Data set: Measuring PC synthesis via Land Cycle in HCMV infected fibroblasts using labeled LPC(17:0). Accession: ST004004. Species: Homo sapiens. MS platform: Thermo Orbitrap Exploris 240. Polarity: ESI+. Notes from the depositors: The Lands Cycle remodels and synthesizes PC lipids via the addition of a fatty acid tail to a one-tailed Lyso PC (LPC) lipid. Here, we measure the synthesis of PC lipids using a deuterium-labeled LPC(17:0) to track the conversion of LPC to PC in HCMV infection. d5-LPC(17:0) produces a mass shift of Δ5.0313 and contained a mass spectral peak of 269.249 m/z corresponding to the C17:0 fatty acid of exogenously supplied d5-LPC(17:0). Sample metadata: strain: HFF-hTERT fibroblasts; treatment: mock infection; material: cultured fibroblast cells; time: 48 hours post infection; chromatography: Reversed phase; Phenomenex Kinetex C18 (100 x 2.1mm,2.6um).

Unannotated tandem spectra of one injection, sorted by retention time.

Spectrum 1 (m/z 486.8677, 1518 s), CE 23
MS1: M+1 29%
149.171 78
150.838 80
291.122 100
465.652 78

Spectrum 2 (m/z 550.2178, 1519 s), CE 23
133.832 97
196.247 100
370.081 100
405.355 93
417.986 91
441.820 95

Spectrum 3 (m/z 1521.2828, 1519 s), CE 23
169.702 82
476.274 84
568.592 74
883.728 100
1186.396 89
1274.576 93
1435.544 80

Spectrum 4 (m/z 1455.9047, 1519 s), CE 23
342.892 77
385.829 92
418.345 78
450.437 84
752.394 100
1067.308 95
1346.851 86

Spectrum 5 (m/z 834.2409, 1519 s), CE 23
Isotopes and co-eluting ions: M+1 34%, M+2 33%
88.978 86
98.074 81
395.914 93
547.088 96
694.443 96
816.888 100

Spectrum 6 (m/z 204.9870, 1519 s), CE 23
88.978 22
101.020 13
204.987 100

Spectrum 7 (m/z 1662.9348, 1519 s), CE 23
179.140 86
179.830 100
191.449 76
696.065 91
740.712 96
1079.984 99

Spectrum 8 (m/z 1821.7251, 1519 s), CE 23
157.144 77
218.588 83
243.775 75
287.943 87
380.781 87
459.193 85
1003.352 90
1030.039 100
1108.062 82
1171.562 84
1248.695 86

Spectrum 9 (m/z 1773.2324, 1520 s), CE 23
157.897 63
165.213 74
169.959 75
170.053 71
186.933 73
248.667 69
286.426 79
352.704 71
538.817 75
637.321 77
732.992 76
1198.407 84
1338.152 100
1687.000 91
1710.747 86

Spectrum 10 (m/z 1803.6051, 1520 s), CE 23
154.691 76
196.697 97
314.226 76
330.166 77
353.653 100
442.684 86
707.686 97
947.221 82
1360.018 96
1383.176 97
1576.625 93

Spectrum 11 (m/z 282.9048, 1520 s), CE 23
53.933 95
90.908 99
118.965 90
149.030 100
274.802 89

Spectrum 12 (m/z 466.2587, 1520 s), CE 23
50.659 81
56.816 72
59.687 76
61.109 75
66.651 100
72.373 81
77.258 72
111.557 87
120.916 81
379.335 85

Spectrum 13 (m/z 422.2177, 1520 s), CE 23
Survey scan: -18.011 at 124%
133.958 100
193.172 89
200.802 89
331.309 92
398.109 87

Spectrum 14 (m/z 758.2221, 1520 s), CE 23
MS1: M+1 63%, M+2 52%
90.977 5
107.967 5
149.045 9
167.056 8
203.085 19
221.085 12
225.044 7
239.095 16
281.051 32
295.103 9
299.062 100
341.019 12
355.070 40
359.028 30
415.037 38
429.089 55
503.107 45
503.149 6
551.371 4
572.152 4
704.275 4
758.225 6

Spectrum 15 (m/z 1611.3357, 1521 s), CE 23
160.774 52
174.306 56
183.515 70
200.861 59
202.089 100
217.591 52
307.639 60
702.613 61
717.706 62
1120.172 62
1334.910 71
1531.126 64

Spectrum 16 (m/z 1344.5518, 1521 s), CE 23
143.916 45
202.089 100
372.738 52
432.324 54
464.849 50
584.913 52
631.794 55
633.530 50
647.465 51
918.449 57
1041.102 59
1300.626 55

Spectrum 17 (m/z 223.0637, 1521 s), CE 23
55.953 13
87.047 11
223.064 100

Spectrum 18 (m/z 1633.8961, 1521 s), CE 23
222.202 82
244.075 83
419.943 89
603.018 94
624.413 88
709.563 90
990.065 92
1380.780 100
1555.747 94

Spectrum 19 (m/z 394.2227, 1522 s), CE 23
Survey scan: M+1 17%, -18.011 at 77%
176.916 99
329.830 100
379.232 88

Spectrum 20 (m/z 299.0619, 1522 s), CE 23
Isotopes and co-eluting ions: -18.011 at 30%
54.006 92
252.814 82
283.922 92
299.061 100

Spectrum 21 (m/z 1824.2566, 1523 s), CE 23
157.095 64
202.089 100
216.138 61
227.097 68
248.452 67
292.657 73
376.622 55
686.433 62
756.028 70
1135.793 62
1203.227 62
1321.600 61

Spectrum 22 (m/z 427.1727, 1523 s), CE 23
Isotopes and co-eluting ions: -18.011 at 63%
131.862 20
202.089 33
409.240 19
427.172 100

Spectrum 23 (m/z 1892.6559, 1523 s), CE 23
203.436 78
221.318 82
238.836 89
248.236 86
264.498 83
266.880 100
374.919 85
548.469 97
656.702 89
1120.452 89

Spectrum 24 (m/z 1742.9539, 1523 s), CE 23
163.293 69
167.510 69
167.966 67
168.173 65
201.131 62
202.089 100
209.887 56
229.166 56
275.986 65
783.946 60

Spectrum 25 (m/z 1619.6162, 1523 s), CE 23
202.089 100
288.510 56
311.140 55
367.073 49
428.059 52
454.095 48
467.789 55
671.772 63
741.184 61
809.769 49
1079.248 58

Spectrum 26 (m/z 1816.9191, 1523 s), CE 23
158.298 74
202.136 62
259.893 67
277.630 79
363.479 75
546.014 81
665.241 68
1019.411 70
1563.829 100

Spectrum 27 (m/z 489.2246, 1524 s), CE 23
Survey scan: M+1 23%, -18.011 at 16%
222.100 7
333.912 9
418.995 8
453.963 7
457.267 8
461.706 8
489.225 100

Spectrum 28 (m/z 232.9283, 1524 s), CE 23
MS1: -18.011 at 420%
127.081 69
214.918 100

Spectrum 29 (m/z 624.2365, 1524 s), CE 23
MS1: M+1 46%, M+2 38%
112.884 76
169.963 87
175.847 81
190.869 77
239.095 100
246.098 92
247.861 85
295.104 91
326.819 90
440.240 82
447.914 78
524.058 87

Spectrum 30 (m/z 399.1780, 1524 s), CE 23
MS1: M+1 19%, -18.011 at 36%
52.016 3
68.099 3
197.246 2
219.171 3
276.164 2
304.318 3
369.740 3
399.178 100

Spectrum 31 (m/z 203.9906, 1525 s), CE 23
51.351 18
65.637 21
87.286 16
98.702 17
132.717 18
152.337 16
203.990 100

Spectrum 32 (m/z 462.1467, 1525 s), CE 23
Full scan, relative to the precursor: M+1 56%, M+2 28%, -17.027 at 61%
53.954 100
55.970 76
74.025 82
116.159 81
122.927 85
164.140 79
265.215 83
347.998 88
459.228 75

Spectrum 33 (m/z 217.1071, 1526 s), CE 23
148.185 16
155.070 41
217.106 100

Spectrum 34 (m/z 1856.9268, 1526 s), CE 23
172.708 84
189.086 88
192.287 73
218.091 83
262.354 83
303.005 79
341.170 83
445.538 80
512.986 90
538.729 100
624.834 91
632.135 89
920.984 87
957.046 81
1411.180 90

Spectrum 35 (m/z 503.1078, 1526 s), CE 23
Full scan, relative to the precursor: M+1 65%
142.108 30
149.045 34
173.012 31
229.070 34
281.051 31
299.062 96
415.036 100
422.693 27

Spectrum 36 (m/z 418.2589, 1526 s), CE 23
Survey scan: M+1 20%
55.913 94
60.078 91
79.070 100
89.035 98

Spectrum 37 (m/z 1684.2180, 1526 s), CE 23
179.777 89
252.592 86
258.407 100
308.062 90
435.197 75
452.636 88
717.641 95
1293.308 89

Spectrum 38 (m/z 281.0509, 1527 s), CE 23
83.040 32
85.111 27
88.978 27
100.105 29
281.052 100

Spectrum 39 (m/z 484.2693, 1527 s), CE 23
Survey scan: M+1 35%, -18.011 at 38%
134.876 36
253.792 41
326.358 44
484.275 100

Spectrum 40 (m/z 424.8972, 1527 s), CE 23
87.080 55
93.955 49
202.089 100
271.073 56

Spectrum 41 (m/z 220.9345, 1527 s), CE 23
57.009 27
90.977 100

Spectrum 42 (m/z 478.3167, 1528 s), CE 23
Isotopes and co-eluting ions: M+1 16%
59.988 49
202.066 100
373.736 63
451.549 62

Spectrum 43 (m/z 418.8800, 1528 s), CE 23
50.285 55
59.699 44
60.564 55
71.613 58
76.814 50
193.227 59
202.066 100

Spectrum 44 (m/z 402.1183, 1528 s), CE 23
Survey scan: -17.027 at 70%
86.939 77
98.960 85
117.926 80
178.096 97
186.240 100
235.904 85
242.224 81
298.688 83
337.222 78

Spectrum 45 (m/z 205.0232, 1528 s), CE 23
88.978 23
156.981 11
205.023 100

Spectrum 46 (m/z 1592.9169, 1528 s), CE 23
156.314 58
160.820 46
161.187 47
161.630 52
175.262 51
178.946 47
192.445 55
202.089 100
355.837 46
404.220 48
429.649 45
544.845 46
619.498 56
702.143 49
727.476 52
835.612 60
936.327 55
1196.453 60

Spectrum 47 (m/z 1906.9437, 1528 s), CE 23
181.135 70
191.970 78
241.098 82
294.712 76
337.782 80
365.743 100
608.427 77
1659.256 89

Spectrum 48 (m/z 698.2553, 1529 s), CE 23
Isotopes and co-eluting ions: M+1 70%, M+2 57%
106.893 42
239.096 66
295.104 100
470.418 48
480.419 48

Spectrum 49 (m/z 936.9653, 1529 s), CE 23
105.740 87
106.791 98
215.369 97
258.447 87
296.830 100
341.285 91
424.520 90

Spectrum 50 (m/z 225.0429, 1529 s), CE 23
81.102 22
118.034 24
123.895 25
149.007 29
154.097 24
185.831 22
225.043 100

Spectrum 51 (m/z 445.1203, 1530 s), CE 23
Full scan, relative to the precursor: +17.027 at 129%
55.083 43
55.289 45
59.858 46
63.155 47
74.401 43
136.523 49
150.688 46
160.607 48
161.341 47
359.028 100

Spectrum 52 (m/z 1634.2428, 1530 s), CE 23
164.095 55
187.300 52
187.311 65
202.089 100
214.625 53
217.993 54
441.207 55
674.475 53
1278.457 72

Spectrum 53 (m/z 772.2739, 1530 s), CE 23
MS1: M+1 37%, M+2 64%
88.978 47
145.142 49
168.189 44
202.089 100
239.095 55
286.121 48
369.122 49
392.118 48
420.827 46
617.539 46

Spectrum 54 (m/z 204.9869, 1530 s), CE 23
68.088 11
77.099 12
88.978 16
92.955 13
125.118 10
177.103 11
204.987 100

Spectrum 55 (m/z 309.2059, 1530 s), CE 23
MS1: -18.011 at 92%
66.281 99
92.755 100
111.953 83
136.635 89
141.683 92
152.514 86
168.578 80
194.187 98
234.669 87

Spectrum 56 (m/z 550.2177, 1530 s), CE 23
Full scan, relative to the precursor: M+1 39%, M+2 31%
67.212 96
73.257 73
74.587 100
80.193 79
84.399 75
92.762 72
147.216 87
268.243 82
275.037 85
308.603 83
347.608 84

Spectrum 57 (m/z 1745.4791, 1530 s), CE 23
202.089 100
652.503 58
707.969 54
1302.832 57
1655.801 60
1656.107 59

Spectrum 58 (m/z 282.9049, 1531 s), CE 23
94.057 100
106.954 89
112.056 77
161.156 80
188.191 76

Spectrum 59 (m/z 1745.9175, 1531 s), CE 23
157.752 58
202.089 100
210.972 56
233.320 53
234.952 50
276.920 51
323.869 54
333.680 65
350.486 58

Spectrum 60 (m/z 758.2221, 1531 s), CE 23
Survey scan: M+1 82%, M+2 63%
115.011 5
149.045 10
167.056 10
202.089 8
221.085 14
225.043 12
239.095 21
281.051 32
295.103 7
299.062 100
299.082 7
341.017 5
355.070 41
359.029 38
415.036 35
417.324 4
429.088 54
503.107 51
704.819 5
758.219 6

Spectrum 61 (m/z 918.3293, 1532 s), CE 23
116.921 87
160.971 84
172.968 100
275.808 85
293.226 83
457.477 89
570.600 90
595.843 90

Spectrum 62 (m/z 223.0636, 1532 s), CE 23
202.066 23
202.089 27
207.032 15
223.063 100

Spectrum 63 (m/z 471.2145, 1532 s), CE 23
92.042 22
149.176 19
399.970 22
471.215 100
